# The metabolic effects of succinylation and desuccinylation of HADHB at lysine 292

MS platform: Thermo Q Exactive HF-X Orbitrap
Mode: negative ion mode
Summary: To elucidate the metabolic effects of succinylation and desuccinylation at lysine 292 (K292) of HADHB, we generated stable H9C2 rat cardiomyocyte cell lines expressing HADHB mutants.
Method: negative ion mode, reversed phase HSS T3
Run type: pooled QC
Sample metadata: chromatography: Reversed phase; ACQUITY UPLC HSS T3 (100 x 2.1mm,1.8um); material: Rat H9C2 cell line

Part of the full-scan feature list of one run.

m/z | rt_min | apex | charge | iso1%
192.0658 | 5.60 | 4.4e5 | - | -
215.1643 | 5.63 | 4.1e6 | 1 | 13
197.0599 | 5.63 | 1.9e6 | - | -
88.0029 | 5.63 | 1.3e6 | - | -
305.0820 | 5.63 | 1.0e6 | - | -
293.1398 | 5.63 | 5.5e5 | - | -
461.6827 | 5.64 | 4.9e5 | - | -
231.1020 | 5.65 | 1.5e6 | - | -
297.1323 | 5.65 | 6.2e5 | - | -
193.1229 | 5.65 | 5.4e5 | - | -
237.1481 | 5.66 | 4.4e6 | 1 | 20
234.9754 | 5.66 | 4.1e6 | - | -
314.1609 | 5.66 | 2.3e6 | - | -
287.2227 | 5.66 | 2.3e6 | - | -
125.0960 | 5.66 | 2.0e6 | - | -
221.1177 | 5.66 | 1.5e6 | - | -
235.0970 | 5.66 | 8.7e5 | - | -
236.1414 | 5.66 | 8.5e5 | - | -
427.0300 | 5.66 | 6.7e5 | - | -
300.0259 | 5.66 | 5.8e5 | - | -
327.1135 | 5.66 | 4.8e5 | - | -
275.2228 | 5.66 | 4.5e5 | - | -
373.0436 | 5.67 | 2.1e6 | 1 | 33
251.1129 | 5.67 | 2.0e6 | - | -
498.2902 | 5.67 | 1.7e6 | 1 | 34
191.0707 | 5.67 | 7.9e5 | - | -
194.0453 | 5.67 | 7.8e5 | - | -
311.1338 | 5.67 | 6.9e5 | - | -
520.2158 | 5.67 | 5.7e5 | - | -
185.1540 | 5.69 | 2.2e6 | - | -
186.1207 | 5.69 | 6.7e5 | - | -
195.9123 | 5.69 | 6.4e5 | - | -
846.6113 | 5.69 | 6.0e5 | - | -
149.0234 | 5.69 | 4.6e5 | - | -
188.1004 | 5.69 | 4.4e5 | - | -
187.1334 | 5.70 | 4.7e6 | 1 | 13
232.1342 | 5.70 | 1.4e6 | - | -
167.1064 | 5.70 | 1.2e6 | - | -
197.9092 | 5.70 | 4.4e5 | - | -
401.3009 | 5.71 | 3.1e6 | - | -
301.1199 | 5.71 | 2.1e6 | - | -
311.1853 | 5.71 | 1.7e6 | 1 | 25
501.2797 | 5.71 | 7.7e5 | - | -
375.0223 | 5.71 | 5.7e5 | - | -
331.1420 | 5.71 | 5.4e5 | - | -
167.0531 | 5.71 | 5.2e5 | - | -
330.1340 | 5.71 | 4.7e5 | - | -
247.0970 | 5.71 | 4.5e5 | - | -
211.0350 | 5.73 | 5.3e6 | - | -
281.1393 | 5.73 | 1.2e6 | - | -
445.1870 | 5.73 | 8.9e5 | - | -
857.5183 | 5.73 | 8.1e5 | - | -
241.0379 | 5.73 | 6.8e5 | - | -
377.2567 | 5.73 | 6.3e5 | - | -
103.0024 | 5.73 | 5.0e5 | - | -
733.5517 | 5.73 | 4.6e5 | - | -
101.0193 | 5.73 | 4.4e5 | - | -
249.1126 | 5.74 | 6.0e6 | 1 | 17
177.0914 | 5.74 | 4.3e6 | 1 | 16
87.0438 | 5.74 | 3.4e6 | - | -
207.1384 | 5.74 | 2.2e6 | - | -
180.1020 | 5.74 | 1.8e6 | - | -
235.1338 | 5.74 | 1.2e6 | - | -
161.0597 | 5.74 | 1.1e6 | - | -
146.0362 | 5.74 | 8.7e5 | - | -
348.2750 | 5.74 | 6.2e5 | - | -
127.0754 | 5.74 | 5.8e5 | - | -
285.1702 | 5.75 | 7.1e5 | - | -
583.3786 | 5.75 | 6.6e5 | - | -
634.2849 | 5.75 | 6.2e5 | - | -
315.1795 | 5.76 | 4.9e6 | - | -
153.0909 | 5.76 | 3.6e6 | - | -
269.1204 | 5.76 | 2.2e6 | - | -
304.2115 | 5.76 | 1.6e6 | - | -
227.0300 | 5.76 | 6.6e5 | - | -
266.1474 | 5.76 | 6.6e5 | - | -
280.1679 | 5.76 | 5.8e5 | - | -
227.1642 | 5.76 | 5.0e5 | - | -
325.2010 | 5.76 | 4.5e5 | - | -
227.1284 | 5.78 | 3.1e6 | - | -
286.2008 | 5.78 | 1.3e6 | - | -
259.1370 | 5.78 | 1.2e6 | - | -
209.1071 | 5.78 | 8.3e5 | - | -
226.1803 | 5.78 | 7.9e5 | - | -
175.0759 | 5.78 | 7.4e5 | - | -
218.1028 | 5.78 | 5.8e5 | - | -
508.3413 | 5.78 | 5.2e5 | - | -
153.1275 | 5.79 | 4.6e6 | - | -
179.1071 | 5.79 | 1.8e6 | - | -
742.5383 | 5.79 | 1.0e6 | - | -
281.0851 | 5.79 | 8.5e5 | - | -
352.0747 | 5.79 | 8.3e5 | - | -
183.1381 | 5.79 | 6.7e5 | - | -
262.1568 | 5.79 | 6.6e5 | - | -
778.5635 | 5.79 | 5.0e5 | - | -
767.5230 | 5.79 | 4.6e5 | - | -
189.1125 | 5.80 | 1.4e6 | - | -
546.2811 | 5.80 | 1.1e6 | - | -
316.1844 | 5.80 | 8.3e5 | - | -
843.5915 | 5.80 | 6.7e5 | - | -
772.5237 | 5.80 | 6.6e5 | - | -
510.2848 | 5.80 | 5.8e5 | - | -
377.2001 | 5.80 | 5.4e5 | - | -
486.2857 | 5.80 | 5.0e5 | - | -
788.5349 | 5.80 | 5.0e5 | - | -
283.1905 | 5.80 | 4.9e5 | - | -
163.0391 | 5.81 | 1.3e6 | - | -
135.8938 | 5.81 | 1.1e6 | - | -
716.5250 | 5.81 | 9.8e5 | - | -
600.3256 | 5.81 | 9.6e5 | - | -
195.0649 | 5.81 | 8.3e5 | - | -
871.5304 | 5.81 | 8.1e5 | - | -
554.3467 | 5.81 | 7.5e5 | - | -
516.2706 | 5.81 | 7.5e5 | - | -
115.0025 | 5.81 | 7.4e5 | - | -
342.2460 | 5.81 | 7.0e5 | - | -
132.8991 | 5.81 | 5.2e5 | - | -
435.2503 | 5.81 | 5.0e5 | - | -
229.1804 | 5.81 | 5.0e5 | - | -
598.3093 | 5.81 | 4.7e5 | - | -
478.2936 | 5.83 | 9.8e5 | - | -
286.2382 | 5.83 | 7.3e5 | - | -
461.6817 | 5.83 | 7.1e5 | - | -
409.2712 | 5.83 | 5.7e5 | - | -
258.1525 | 5.84 | 2.7e6 | 1 | 20
195.1381 | 5.84 | 2.0e6 | - | -
329.2325 | 5.84 | 2.0e6 | 1 | 26
859.5302 | 5.84 | 5.9e5 | - | -
437.2655 | 5.84 | 5.4e5 | - | -
285.2706 | 5.84 | 5.2e5 | - | -
580.3575 | 5.84 | 4.7e5 | - | -
180.0659 | 5.84 | 4.4e5 | - | -
818.5953 | 5.85 | 4.3e6 | - | -
791.5613 | 5.85 | 2.5e6 | - | -
764.5340 | 5.85 | 1.6e6 | - | -
804.5805 | 5.85 | 9.4e5 | - | -
759.5617 | 5.85 | 7.7e5 | - | -
776.5618 | 5.85 | 7.5e5 | - | -
721.5023 | 5.85 | 5.6e5 | - | -
113.0539 | 5.85 | 5.3e5 | - | -
864.5705 | 5.85 | 5.3e5 | - | -
274.2013 | 5.86 | 5.3e6 | - | -
197.1538 | 5.86 | 3.8e6 | - | -
207.1021 | 5.86 | 2.5e6 | - | -
619.2851 | 5.86 | 7.5e5 | - | -
846.6172 | 5.88 | 1.5e6 | - | -
106.9796 | 5.88 | 1.3e6 | - | -
774.5444 | 5.88 | 1.3e6 | - | -
276.1592 | 5.89 | 5.8e6 | - | -
149.0084 | 5.89 | 5.4e6 | - | -
255.1595 | 5.89 | 2.2e6 | - | -
236.9697 | 5.89 | 2.2e6 | - | -
723.5140 | 5.89 | 1.9e6 | - | -
751.5461 | 5.89 | 1.3e6 | - | -
237.0579 | 5.90 | 4.8e6 | - | -
762.5848 | 5.90 | 4.8e6 | - | -
243.0525 | 5.90 | 4.8e6 | - | -
217.0865 | 5.90 | 4.0e6 | - | -
177.0372 | 5.90 | 3.9e6 | - | -
276.0359 | 5.90 | 3.7e6 | - | -
165.0396 | 5.90 | 3.2e6 | - | -
314.0775 | 5.90 | 2.7e6 | - | -
321.0616 | 5.90 | 2.5e6 | - | -
474.6889 | 5.90 | 1.7e6 | - | -
789.6060 | 5.90 | 1.4e6 | - | -
842.5938 | 5.90 | 1.4e6 | - | -
94.9796 | 5.90 | 8.8e5 | - | -
213.1123 | 5.90 | 8.8e5 | - | -
114.0186 | 5.90 | 8.7e5 | - | -
790.5586 | 5.91 | 5.9e6 | - | -
225.0053 | 5.91 | 2.2e6 | - | -
765.5408 | 5.91 | 1.5e6 | - | -
775.5986 | 5.91 | 1.1e6 | - | -
840.5747 | 5.91 | 1.1e6 | - | -
219.1021 | 5.93 | 3.3e6 | - | -
120.0373 | 5.93 | 3.0e6 | - | -
582.3742 | 5.93 | 2.6e6 | - | -
844.6068 | 5.94 | 2.3e6 | - | -
177.0914 | 5.94 | 2.2e6 | - | -
227.1639 | 5.94 | 1.9e6 | - | -
225.1485 | 5.94 | 1.7e6 | - | -
817.5771 | 5.94 | 1.6e6 | - | -
373.0447 | 5.95 | 3.4e6 | - | -
287.2222 | 5.95 | 2.1e6 | - | -
445.1850 | 5.95 | 1.3e6 | - | -
187.1332 | 5.96 | 2.7e6 | - | -
91.5164 | 5.98 | 6.2e6 | - | -
114.9330 | 5.98 | 5.9e6 | - | -
860.6017 | 5.98 | 5.2e6 | - | -
91.7358 | 5.98 | 3.9e6 | - | -
91.6279 | 5.98 | 3.9e6 | - | -
311.1866 | 5.98 | 3.7e6 | - | -
205.9012 | 5.98 | 3.7e6 | - | -
529.2417 | 5.98 | 3.1e6 | - | -
512.2332 | 5.98 | 3.0e6 | - | -
206.1526 | 5.98 | 2.9e6 | - | -
501.3339 | 5.98 | 2.8e6 | - | -
103.0799 | 5.98 | 2.0e6 | - | -
111.8194 | 5.98 | 1.6e6 | - | -
426.0212 | 5.98 | 1.3e6 | - | -
102.8292 | 5.99 | 5.2e6 | - | -
511.2279 | 5.99 | 5.2e6 | - | -
859.6008 | 5.99 | 5.0e6 | - | -
407.2794 | 5.99 | 3.8e6 | 1 | 40
118.9257 | 5.99 | 3.5e6 | - | -
103.0760 | 5.99 | 3.0e6 | - | -
446.2749 | 5.99 | 2.2e6 | - | -
862.5953 | 5.99 | 1.9e6 | - | -
102.0185 | 5.99 | 1.5e6 | - | -
532.2673 | 5.99 | 1.4e6 | - | -
96.9645 | 5.99 | 1.2e6 | - | -
137.0343 | 5.99 | 1.0e6 | - | -
223.1329 | 6.00 | 3.4e6 | - | -
469.2622 | 6.00 | 3.4e6 | 1 | 39
531.2602 | 6.00 | 2.2e6 | - | -
192.1020 | 6.00 | 1.9e6 | - | -
269.2486 | 6.00 | 1.1e6 | - | -
249.1128 | 6.01 | 4.0e6 | - | -
239.0759 | 6.01 | 4.0e6 | - | -
281.2485 | 6.01 | 2.2e6 | - | -
392.1197 | 6.01 | 1.7e6 | - | -
127.0387 | 6.01 | 1.5e6 | - | -
133.0646 | 6.03 | 2.6e6 | - | -
229.1804 | 6.03 | 2.2e6 | - | -
159.0649 | 6.03 | 1.6e6 | - | -
546.2812 | 6.03 | 1.4e6 | - | -
378.0126 | 6.03 | 1.3e6 | - | -
185.1538 | 6.03 | 9.9e5 | - | -
155.0256 | 6.04 | 2.9e6 | - | -
507.2910 | 6.04 | 1.7e6 | - | -
197.8073 | 6.04 | 1.6e6 | - | -
282.2063 | 6.04 | 1.6e6 | - | -
195.8099 | 6.04 | 1.5e6 | - | -
311.2106 | 6.04 | 1.5e6 | - | -
325.1813 | 6.04 | 1.3e6 | - | -
204.1316 | 6.05 | 5.6e6 | - | -
239.1643 | 6.05 | 2.6e6 | - | -
201.1485 | 6.05 | 2.4e6 | - | -
255.1596 | 6.05 | 1.8e6 | - | -
276.1590 | 6.05 | 1.4e6 | - | -
173.1171 | 6.05 | 1.0e6 | - | -
155.8647 | 6.06 | 2.3e6 | - | -
125.0232 | 6.06 | 1.3e6 | - | -
180.0658 | 6.06 | 1.1e6 | - | -
142.0193 | 6.06 | 1.1e6 | - | -
129.0908 | 6.06 | 9.5e5 | - | -
265.1444 | 6.08 | 2.7e6 | - | -
153.8675 | 6.09 | 3.4e6 | - | -
155.0007 | 6.09 | 2.0e6 | - | -
250.1439 | 6.09 | 1.0e6 | - | -
117.0179 | 6.10 | 5.0e6 | - | -
377.0120 | 6.10 | 3.9e6 | - | -
194.1178 | 6.10 | 2.4e6 | - | -
229.1431 | 6.10 | 2.4e6 | - | -
207.1021 | 6.10 | 1.7e6 | - | -
481.1633 | 6.10 | 1.4e6 | - | -
156.9898 | 6.10 | 1.4e6 | - | -
155.0702 | 6.10 | 1.3e6 | - | -
241.2163 | 6.10 | 1.2e6 | - | -
445.1850 | 6.10 | 1.1e6 | - | -
739.5388 | 6.10 | 1.1e6 | - | -
447.1321 | 6.10 | 1.1e6 | - | -
232.9748 | 6.10 | 1.1e6 | - | -
738.5359 | 6.10 | 1.0e6 | - | -
171.0269 | 6.10 | 7.6e5 | - | -
95.0239 | 6.10 | 5.9e5 | - | -
309.1703 | 6.12 | 2.9e6 | - | -
269.1207 | 6.12 | 2.6e6 | - | -
505.2062 | 6.12 | 2.0e6 | - | -
283.1102 | 6.12 | 1.9e6 | - | -
329.2322 | 6.12 | 1.6e6 | - | -
211.0352 | 6.12 | 1.2e6 | - | -
225.0070 | 6.12 | 1.1e6 | - | -
221.0664 | 6.12 | 1.0e6 | - | -
847.6171 | 6.12 | 1.0e6 | - | -
94.9239 | 6.12 | 9.0e5 | - | -
225.0615 | 6.12 | 7.2e5 | - | -
151.0388 | 6.12 | 7.0e5 | - | -
132.9453 | 6.12 | 6.3e5 | - | -
776.5480 | 6.13 | 1.5e6 | - | -
131.0701 | 6.13 | 7.3e5 | - | -
329.1525 | 6.14 | 1.9e6 | - | -
724.5181 | 6.14 | 1.2e6 | - | -
159.1014 | 6.14 | 8.3e5 | - | -
144.0657 | 6.14 | 7.3e5 | - | -
221.1534 | 6.15 | 4.4e6 | - | -
220.1461 | 6.15 | 2.6e6 | - | -
771.5104 | 6.15 | 8.3e5 | - | -
98.0237 | 6.15 | 6.1e5 | - | -
248.0797 | 6.17 | 1.9e6 | - | -
739.5496 | 6.17 | 1.1e6 | - | -
152.0341 | 6.17 | 9.3e5 | - | -
227.1285 | 6.17 | 7.9e5 | - | -
309.2064 | 6.17 | 7.4e5 | - | -
315.1360 | 6.17 | 7.0e5 | - | -
137.8908 | 6.17 | 6.6e5 | - | -
156.0656 | 6.17 | 5.4e5 | - | -
133.0497 | 6.17 | 4.9e5 | - | -
323.1487 | 6.18 | 1.4e6 | - | -
185.1176 | 6.18 | 1.4e6 | - | -
805.5767 | 6.18 | 1.2e6 | - | -
225.0506 | 6.18 | 1.1e6 | - | -
169.0859 | 6.18 | 1.1e6 | - | -
814.5612 | 6.18 | 1.1e6 | - | -
151.0249 | 6.18 | 1.0e6 | - | -
272.1681 | 6.18 | 9.8e5 | - | -
207.1386 | 6.18 | 9.0e5 | - | -
558.2838 | 6.18 | 8.1e5 | - | -
467.1663 | 6.18 | 7.5e5 | - | -
270.2071 | 6.18 | 7.0e5 | - | -
127.0502 | 6.18 | 6.8e5 | - | -
201.9567 | 6.18 | 6.7e5 | - | -
871.6962 | 6.18 | 6.5e5 | - | -
313.2018 | 6.18 | 5.3e5 | - | -
297.2063 | 6.18 | 4.8e5 | - | -
540.2728 | 6.18 | 4.5e5 | - | -
298.1655 | 6.19 | 5.3e6 | 1 | 15
526.2929 | 6.19 | 2.4e6 | - | -
789.6089 | 6.19 | 2.2e6 | - | -
687.5460 | 6.19 | 2.1e6 | - | -
496.2688 | 6.19 | 1.8e6 | - | -
176.1437 | 6.19 | 1.7e6 | - | -
239.0472 | 6.19 | 1.2e6 | - | -
229.2138 | 6.19 | 1.1e6 | - | -
570.2842 | 6.19 | 9.7e5 | - | -
528.3083 | 6.19 | 7.5e5 | - | -
461.6810 | 6.19 | 6.8e5 | - | -
329.1965 | 6.19 | 6.2e5 | - | -
75.0077 | 6.19 | 5.8e5 | - | -
861.5491 | 6.19 | 5.3e5 | - | -
141.0547 | 6.19 | 5.2e5 | - | -
191.1067 | 6.20 | 3.1e6 | - | -
788.5350 | 6.20 | 1.2e6 | - | -
768.5398 | 6.20 | 9.7e5 | - | -
542.2397 | 6.20 | 8.7e5 | - | -
331.1427 | 6.20 | 8.1e5 | - | -
400.2287 | 6.20 | 7.6e5 | - | -
870.6196 | 6.20 | 7.6e5 | - | -
157.0497 | 6.20 | 6.6e5 | - | -
248.5814 | 6.20 | 5.9e5 | - | -
96.9631 | 6.20 | 5.6e5 | - | -
475.1891 | 6.20 | 5.5e5 | - | -
195.1017 | 6.20 | 4.4e5 | - | -
149.0595 | 6.22 | 5.6e6 | 1 | 12
251.1640 | 6.22 | 5.1e6 | 1 | 15
621.3001 | 6.22 | 1.1e6 | - | -
775.5985 | 6.22 | 1.1e6 | - | -
127.0753 | 6.22 | 6.0e5 | - | -
473.2191 | 6.23 | 3.2e6 | 1 | 38
233.1032 | 6.23 | 2.6e6 | - | -
116.9711 | 6.23 | 1.9e6 | - | -
764.5981 | 6.23 | 1.7e6 | - | -
293.1236 | 6.23 | 1.7e6 | - | -
269.1754 | 6.23 | 1.4e6 | - | -
219.1387 | 6.23 | 1.0e6 | - | -
351.1823 | 6.23 | 8.0e5 | - | -
527.2994 | 6.23 | 7.7e5 | - | -
205.1231 | 6.23 | 6.5e5 | - | -
508.3413 | 6.23 | 6.3e5 | - | -
775.6101 | 6.23 | 5.8e5 | - | -
194.9875 | 6.23 | 4.9e5 | - | -
395.2427 | 6.24 | 3.3e6 | 1 | 27
301.0215 | 6.24 | 2.4e6 | - | -
219.1020 | 6.24 | 7.1e5 | - | -
218.1305 | 6.24 | 6.8e5 | - | -
860.5320 | 6.24 | 6.5e5 | - | -
223.1699 | 6.24 | 6.4e5 | - | -
284.1942 | 6.24 | 6.0e5 | - | -
103.0024 | 6.24 | 5.3e5 | - | -
300.0257 | 6.25 | 3.4e6 | - | -
301.1590 | 6.25 | 2.8e6 | 1 | 24
208.0606 | 6.25 | 1.1e6 | - | -
431.2213 | 6.25 | 6.9e5 | - | -
137.0344 | 6.25 | 6.2e5 | - | -
367.3586 | 6.25 | 5.2e5 | - | -
200.0105 | 6.27 | 3.4e6 | - | -
291.1239 | 6.27 | 7.6e5 | - | -
333.1183 | 6.27 | 6.1e5 | - | -
283.1905 | 6.28 | 3.5e6 | - | -
307.1548 | 6.28 | 2.6e6 | - | -
224.1652 | 6.28 | 1.2e6 | - | -
467.0638 | 6.28 | 1.2e6 | - | -
253.0744 | 6.28 | 1.1e6 | - | -
203.1428 | 6.28 | 1.1e6 | - | -
869.6139 | 6.28 | 9.9e5 | - | -
235.1334 | 6.28 | 8.7e5 | - | -
144.9904 | 6.28 | 6.7e5 | - | -
316.2573 | 6.28 | 6.7e5 | - | -
255.2165 | 6.28 | 6.4e5 | - | -
247.1699 | 6.29 | 3.5e6 | - | -
223.1329 | 6.29 | 3.2e6 | - | -
279.1589 | 6.29 | 1.6e6 | - | -
202.0082 | 6.29 | 1.4e6 | - | -
263.1645 | 6.29 | 1.3e6 | - | -
297.1014 | 6.29 | 1.2e6 | - | -
601.3214 | 6.29 | 1.1e6 | - | -
823.6208 | 6.29 | 1.0e6 | - | -
807.6178 | 6.29 | 8.9e5 | - | -
210.0768 | 6.29 | 8.7e5 | - | -
147.0286 | 6.29 | 7.1e5 | - | -
